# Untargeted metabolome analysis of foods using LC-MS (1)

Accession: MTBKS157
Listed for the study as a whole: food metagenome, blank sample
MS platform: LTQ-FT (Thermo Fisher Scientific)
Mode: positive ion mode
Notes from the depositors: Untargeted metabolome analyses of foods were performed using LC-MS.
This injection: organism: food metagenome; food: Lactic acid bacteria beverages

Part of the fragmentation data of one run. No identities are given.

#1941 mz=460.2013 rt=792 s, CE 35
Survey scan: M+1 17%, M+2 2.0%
324.868	100
342.918	73
297.864	31
325.952	23
442.099	18
279.915	17
162.910	17
344.043	14
443.048	8
288.764	8
298.892	6
270.803	4
144.849	3

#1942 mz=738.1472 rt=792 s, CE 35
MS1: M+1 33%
396.000	100
576.105	87
456.038	67
567.071	37
557.540	36
516.084	35
726.636	32
623.362	31
687.242	23
521.952	21
276.093	16
454.315	14
305.897	10
678.369	9
648.206	9
720.411	9
277.987	8
679.347	8
630.250	7
438.336	7
558.244	7
252.067	7
689.711	5
414.133	5
294.130	5
312.184	4
708.490	4

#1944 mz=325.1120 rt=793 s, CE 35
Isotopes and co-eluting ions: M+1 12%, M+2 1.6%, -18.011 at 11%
288.975	100
307.069	38
271.053	29
162.900	23
258.965	21
288.314	18
144.881	13
229.036	10
241.058	8
126.890	8
253.030	8
135.086	6
258.294	6
246.937	6
216.890	5

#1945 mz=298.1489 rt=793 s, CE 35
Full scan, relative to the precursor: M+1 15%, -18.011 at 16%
289.063	100
118.030	46
207.975	40
280.114	34
162.862	20
144.946	7
244.117	6
251.995	4

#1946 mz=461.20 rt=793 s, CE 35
324.876	100
342.935	77
162.915	28
297.891	24
279.923	19
442.082	17
288.811	10
325.979	10
306.923	7
180.787	5
443.131	4
144.922	4

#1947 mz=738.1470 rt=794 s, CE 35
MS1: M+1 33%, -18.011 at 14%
456.148	100
396.057	95
439.830	46
486.004	42
576.068	38
557.987	31
655.422	27
380.109	25
276.117	20
334.915	19
678.089	16
536.961	16
440.703	16
725.864	15
438.334	15
306.281	13
720.616	12
379.257	11
563.503	11
684.245	10
528.174	10
516.346	8
711.315	8
395.193	7
498.089	7
539.934	6
460.015	6
335.730	5

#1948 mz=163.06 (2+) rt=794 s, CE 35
116.926	100
144.953	85
134.858	54
126.829	14
102.885	8
96.920	7
114.835	5
84.959	4

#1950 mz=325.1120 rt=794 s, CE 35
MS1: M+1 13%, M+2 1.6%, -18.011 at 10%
288.893	100
307.051	32
270.956	28
162.924	17
259.012	16
144.978	10
240.897	9
229.003	8
126.975	8
258.286	7
252.898	6
216.919	5
247.094	5
135.041	5

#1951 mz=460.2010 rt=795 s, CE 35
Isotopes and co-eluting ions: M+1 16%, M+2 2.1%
324.878	100
342.925	62
325.885	38
162.929	30
343.957	28
297.842	17
324.059	16
442.134	15
370.693	15
298.959	12
279.816	11
281.088	11
443.178	10
288.797	8
180.817	7
270.811	4

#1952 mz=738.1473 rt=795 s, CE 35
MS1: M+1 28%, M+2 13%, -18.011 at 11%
456.033	100
576.044	80
396.020	64
557.938	55
486.191	50
566.741	24
720.233	19
396.994	18
537.312	17
468.059	12
450.213	9
648.553	9
414.045	8
438.261	8
619.097	8
539.929	7
221.090	7
701.439	6
498.739	6
678.496	6
461.774	6
683.549	3
341.728	3

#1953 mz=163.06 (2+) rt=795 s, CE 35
116.870	100
144.886	84
134.842	57
126.942	11
102.887	8
114.998	4
96.967	4

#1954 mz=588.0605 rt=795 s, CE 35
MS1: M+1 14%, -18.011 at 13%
544.117	100
426.055	27
382.057	18
569.232	13
425.288	10
408.084	7
578.483	7
397.933	7
407.139	5
364.010	4
570.153	4
288.985	3
305.835	3
395.978	3

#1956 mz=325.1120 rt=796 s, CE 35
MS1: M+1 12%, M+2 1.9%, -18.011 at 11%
288.934	100
306.974	28
271.022	25
162.968	16
258.946	13
144.957	11
240.960	8
228.994	8
126.935	6
252.947	6
246.864	5
135.007	4
268.235	4
216.855	4

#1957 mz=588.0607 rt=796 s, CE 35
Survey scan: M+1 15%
544.140	100
425.990	44
382.035	22
569.370	10
364.050	6
408.123	5
425.192	4
578.440	4

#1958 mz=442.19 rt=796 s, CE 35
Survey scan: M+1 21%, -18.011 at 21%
424.301	100
423.477	72
280.129	30
395.650	29
325.121	22
288.977	22
307.121	12
413.679	12
271.040	9
396.914	9
360.352	9
406.016	9
261.979	6
430.454	6
409.368	4
339.206	4
417.928	3
264.902	3

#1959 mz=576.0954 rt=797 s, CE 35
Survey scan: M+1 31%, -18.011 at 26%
486.067	100
557.938	90
396.097	60
456.203	57
539.174	42
414.031	37
395.111	33
557.162	28
540.064	20
404.420	14
306.022	13
294.058	10
494.668	10
455.503	9
459.369	9
485.056	9
276.115	8
410.220	7
516.226	7
383.214	7
434.293	6
477.309	6
480.559	6
379.182	5
235.118	5
460.227	5
323.962	5
439.445	4

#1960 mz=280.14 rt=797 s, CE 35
271.262	100
262.242	88
244.048	37
118.024	26
205.006	23
218.113	22
251.974	18
202.012	17
144.917	17
165.986	15
251.285	14
116.929	14
208.163	13
250.022	10
188.069	8
211.943	7
220.949	6
216.220	6

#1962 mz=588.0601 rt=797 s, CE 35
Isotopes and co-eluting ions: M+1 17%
544.161	100
425.952	27
382.148	19
425.150	8
543.513	6
569.355	5
408.027	4
578.383	4
407.138	3

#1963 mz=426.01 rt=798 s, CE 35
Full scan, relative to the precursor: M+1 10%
382.044	100
335.967	8
407.192	4

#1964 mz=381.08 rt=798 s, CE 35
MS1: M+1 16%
363.196	100
362.336	66
200.969	56
218.976	52
289.248	50
290.330	44
344.370	17
252.094	17
192.235	14
253.120	14
370.035	12
345.270	12
320.818	10
334.745	9
268.239	9
263.300	9
241.025	8
117.918	8
172.952	8
223.093	7
175.219	7
272.105	7
353.239	6
277.801	6
290.941	5
316.777	5
347.293	4
119.132	4

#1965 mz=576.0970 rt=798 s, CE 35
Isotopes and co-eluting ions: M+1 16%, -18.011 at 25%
456.119	100
486.137	96
558.105	81
557.265	76
396.073	59
539.289	43
413.969	32
395.281	28
540.120	23
324.175	14
379.025	14
516.028	13
405.315	11
396.943	10
460.051	9
278.794	7
453.977	7
357.974	6
383.303	6
399.310	6
479.433	5
276.055	5
546.202	5
458.013	5
567.254	5
261.081	5
382.331	5
497.995	4

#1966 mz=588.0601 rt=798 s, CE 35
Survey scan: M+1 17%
427.079	100
544.092	72
409.055	55
396.882	39
425.843	30
545.163	21
366.962	19
337.010	19
306.926	19
277.083	13
391.005	11
571.117	11
382.079	10
408.007	6
570.448	4
319.020	4

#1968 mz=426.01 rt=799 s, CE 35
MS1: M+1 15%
382.158	100
336.085	6

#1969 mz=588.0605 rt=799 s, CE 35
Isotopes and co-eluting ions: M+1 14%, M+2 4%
427.029	100
544.035	94
409.131	67
397.112	49
425.888	39
545.082	28
367.017	26
336.850	20
307.080	20
276.998	15
571.085	15
381.957	14
391.032	12
396.304	7
407.867	7
318.892	6
417.420	4
349.010	4
306.354	3
529.110	3
383.087	3

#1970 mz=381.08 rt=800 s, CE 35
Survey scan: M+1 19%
362.995	100
345.213	43
371.721	42
219.172	37
295.852	18
322.074	15
257.050	14
327.175	13
261.146	8
353.155	7
237.244	6
320.106	6
168.173	6
351.316	6
271.091	5
244.912	5
217.207	5
362.181	3
265.048	3

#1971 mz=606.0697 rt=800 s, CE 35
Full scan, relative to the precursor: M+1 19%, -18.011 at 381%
425.988	100
434.389	76
425.233	41
324.961	37
515.878	34
594.652	33
435.293	27
382.038	25
588.381	23
443.951	18
587.091	18
442.429	17
263.210	15
479.896	13
417.180	12
488.127	12
503.060	11
590.003	11
597.147	10
414.203	9
545.060	9
400.715	7
456.919	7
290.996	6
508.353	6
225.102	5
348.258	5
485.765	5

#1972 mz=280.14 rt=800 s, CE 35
261.981	100
199.030	53
234.121	52
265.138	52
252.078	45
191.098	39
117.860	23
236.809	23
250.300	17
179.926	15
162.954	15
263.088	14
201.910	13
244.017	11
207.888	9
238.981	9
176.021	8
235.012	8
241.856	8
203.232	4
213.097	3
145.097	3

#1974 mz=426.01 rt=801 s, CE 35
382.032	100
335.970	8

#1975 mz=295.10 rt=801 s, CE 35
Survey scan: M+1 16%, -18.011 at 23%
234.811	100
277.094	52
216.849	33
265.092	23
258.933	19
267.156	15
205.040	8
127.088	4
198.888	4
250.877	3
187.101	3

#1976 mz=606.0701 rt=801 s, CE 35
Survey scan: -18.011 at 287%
434.364	100
426.032	58
425.226	48
489.258	42
587.541	42
443.165	39
515.097	33
506.655	31
507.255	27
353.018	23
588.264	22
591.633	20
488.271	19
511.376	18
481.309	16
290.997	16
582.508	16
382.054	14
445.029	14
435.210	13
477.220	13
460.990	12
444.268	12
524.111	11
324.737	11
263.234	11
344.028	10
326.177	9

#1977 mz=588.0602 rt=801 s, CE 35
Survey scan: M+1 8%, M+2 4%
427.079	100
544.068	64
409.070	54
397.091	45
545.114	27
425.902	23
306.993	19
367.066	18
336.956	16
276.994	15
391.086	13
571.131	11
396.469	8
382.148	8
408.161	7
529.075	5
318.988	4
373.021	3

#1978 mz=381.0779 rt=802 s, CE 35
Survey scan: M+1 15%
363.101	100
290.818	77
200.947	54
352.214	48
362.150	37
219.005	33
372.029	24
289.228	24
321.093	23
290.181	23
263.214	20
267.056	19
256.782	15
236.088	14
288.278	13
374.368	11
323.111	11
315.313	11
228.858	10
261.095	9
278.128	8
335.297	8
303.063	7
286.084	7
302.331	7
217.855	7
225.197	6
213.064	6

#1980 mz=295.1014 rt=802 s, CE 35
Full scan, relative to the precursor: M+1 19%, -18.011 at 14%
277.026	100
234.881	82
258.986	49
217.048	40
205.008	33
251.229	21
265.032	13
192.802	13
229.172	12
261.095	10
198.826	9
227.273	9
206.147	8
249.060	8
241.081	8
145.024	8
213.914	7
264.276	7
173.118	6
168.873	5
167.079	4
111.079	4
174.993	3
128.994	3

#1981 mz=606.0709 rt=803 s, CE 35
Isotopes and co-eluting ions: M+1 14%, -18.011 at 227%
426.135	100
588.049	53
570.516	38
434.953	27
291.071	22
443.481	19
425.036	19
472.362	18
352.922	17
403.325	16
434.077	14
348.067	12
382.306	11
481.311	10
560.219	9
561.317	8
515.943	8
188.052	7
325.172	7
514.742	6
468.879	6
308.147	5
551.140	5
263.003	5
362.422	4
308.960	3

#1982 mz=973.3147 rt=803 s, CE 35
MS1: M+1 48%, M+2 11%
487.254	100
324.955	73
891.985	71
605.678	55
486.188	26
558.967	25
371.746	24
649.111	17

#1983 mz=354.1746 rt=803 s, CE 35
117.961	100
162.924	47
218.920	46
336.050	18
338.388	7
144.912	5
334.983	3
228.019	3
201.023	3

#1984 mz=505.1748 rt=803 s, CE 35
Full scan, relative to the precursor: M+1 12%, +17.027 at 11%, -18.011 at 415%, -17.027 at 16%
487.288	100
496.664	73
413.798	46
492.817	35
486.499	34
475.162	32
431.000	30
451.829	25
405.381	23
325.214	20
469.477	18
450.327	17
162.970	17
161.926	16
452.680	16
464.008	16
288.681	14
439.457	14
342.957	14
477.412	13
488.150	13
478.879	11
445.743	11
304.229	9
460.266	8
385.117	8
451.054	8
324.039	8

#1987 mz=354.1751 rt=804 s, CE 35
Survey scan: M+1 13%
118.021	100
236.988	51
218.893	40
162.821	31
200.870	15
144.899	13
336.242	9
251.102	6
263.759	5
335.241	3
273.287	3
272.177	3

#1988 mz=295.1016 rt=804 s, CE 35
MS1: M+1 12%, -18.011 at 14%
259.050	100
276.971	95
216.894	24
162.865	17
240.826	16
248.927	14
234.942	12
144.983	12
126.964	8
231.085	8
229.192	7
214.022	6
252.280	5
187.030	5
286.312	5
96.888	4
169.109	4
267.163	4
239.171	4
265.145	4
246.877	3
234.081	3

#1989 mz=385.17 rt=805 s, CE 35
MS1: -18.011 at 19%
325.023	100
367.097	85
294.875	61
349.196	22
358.385	21
277.114	13
337.043	11
353.082	10
307.018	10
370.385	9
369.418	9
223.015	9
377.108	8
376.109	8
359.060	7
368.215	6
344.153	6
260.044	5
288.981	5
271.269	5
363.395	4
323.297	4
149.035	4
217.073	4
231.803	4
311.388	3

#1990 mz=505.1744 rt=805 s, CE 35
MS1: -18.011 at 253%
487.489	100
414.889	48
324.941	47
413.983	31
463.783	23
472.798	18
486.172	17
496.485	17
408.789	16
407.956	12
415.495	12
493.136	12
162.877	11
389.104	11
372.242	10
456.067	10
275.212	9
451.489	9
373.155	9
490.929	8
453.038	8
362.787	7
289.153	7
458.975	6
233.273	6
457.415	5
468.667	5
350.111	5

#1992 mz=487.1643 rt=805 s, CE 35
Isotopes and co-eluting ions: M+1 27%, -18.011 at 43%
324.903	100
396.862	77
366.957	42
379.020	37
469.001	33
426.940	27
451.163	23
390.864	22
306.982	19
408.974	15
289.133	14
450.456	13
420.728	10
474.843	8
406.064	8
459.951	7
478.666	6
456.857	6
241.158	5
468.280	5
271.194	5
433.031	4
470.431	4
463.777	3
386.054	3
253.135	3

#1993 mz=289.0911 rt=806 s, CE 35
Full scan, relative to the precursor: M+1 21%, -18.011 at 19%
270.996	100
252.955	30
280.032	22
126.962	16
243.032	14
208.083	13
144.902	13
229.109	12
210.942	11
224.980	10
199.048	10
261.033	9
240.906	7
223.123	7
117.036	7
259.033	7
186.942	7
172.941	6
162.955	6
235.000	5
193.027	4
203.098	3
217.045	3
181.152	3
188.999	3

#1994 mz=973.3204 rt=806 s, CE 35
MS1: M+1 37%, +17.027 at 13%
954.411	100
955.457	59
649.052	29
900.670	29
754.028	29
901.534	28
809.185	25
640.314	24
457.896	21
875.762	19
737.106	18
756.643	16
727.684	16
721.305	16
847.502	14
724.003	13
587.157	11
324.865	11
438.956	8
934.465	8
755.222	8
673.121	6
937.926	5
811.243	5
757.479	5
726.479	4
642.567	4
469.075	4

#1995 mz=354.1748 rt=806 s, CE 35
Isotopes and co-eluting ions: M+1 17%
336.326	100
317.945	57
338.208	54
294.316	50
340.120	47
320.869	43
273.156	39
300.028	32
118.041	18
236.890	18
344.718	18
335.063	17
114.153	15
284.027	13
264.218	11
178.987	11
216.035	11
239.279	11
162.822	10
298.335	9
290.148	9
310.132	9
337.070	8
242.079	8
348.108	6
207.140	6
323.799	6
278.133	6

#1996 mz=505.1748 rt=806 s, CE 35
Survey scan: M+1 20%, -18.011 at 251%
487.326	100
486.476	87
492.713	86
496.467	75
415.714	58
413.893	54
389.190	39
495.745	33
468.854	30
459.446	26
480.149	26
488.033	23
349.144	23
493.376	21
343.135	21
439.115	21
466.927	20
497.322	20
462.382	19
252.888	19
476.522	17
426.292	15
417.392	14
456.107	14
397.041	13
408.387	13
378.317	13
440.351	12

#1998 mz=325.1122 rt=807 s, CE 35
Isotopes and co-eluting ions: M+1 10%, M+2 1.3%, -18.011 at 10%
269.229	100
308.249	55
320.113	21
278.018	16
311.124	16
244.305	14
236.166	10
280.251	10
283.085	9
164.114	8
248.129	8
318.176	7
242.027	6
284.194	6
208.900	5
163.001	5
198.222	5
213.272	4
180.911	4
309.021	4
260.041	4
282.003	3

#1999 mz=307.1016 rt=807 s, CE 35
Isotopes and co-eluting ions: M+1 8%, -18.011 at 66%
289.119	100
271.139	40
243.093	25
241.132	21
228.931	14
219.070	13
253.016	13
279.159	12
260.976	12
182.957	11
246.747	10
259.123	9
211.055	9
224.750	9
223.122	7
200.918	7
202.928	7
283.977	7
199.138	5
287.014	5
194.245	5
244.960	4
206.953	4
265.240	4
214.999	4
235.013	4
216.977	4
230.983	4

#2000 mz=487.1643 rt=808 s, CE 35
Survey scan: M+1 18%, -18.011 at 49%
469.462	100
396.746	80
465.491	62
366.900	51
481.254	44
406.133	42
391.058	34
478.405	33
450.499	31
325.040	29
427.069	28
386.046	26
388.325	25
343.410	23
459.367	22
379.188	22
446.254	18
455.081	16
438.710	16
451.453	16
468.368	15
473.118	14
405.074	14
429.038	13
429.775	12
425.921	12
279.042	12
398.032	11

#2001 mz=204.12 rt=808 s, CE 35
145.001	100
84.946	56
167.970	33
143.984	29
186.023	24
113.909	19
126.048	18
155.940	7
137.993	6
59.992	5
95.940	4
150.068	4
127.068	4

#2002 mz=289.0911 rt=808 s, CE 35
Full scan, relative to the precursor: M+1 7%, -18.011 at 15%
271.038	100
252.980	28
243.071	16
211.038	11
229.062	10
127.046	10
223.055	9
241.080	9
235.086	8
225.156	7
144.898	7
172.971	6
261.096	5
280.001	5
259.022	5
199.077	4
217.139	4
272.262	4
183.006	4
116.922	3
168.983	3
181.021	3
208.100	3
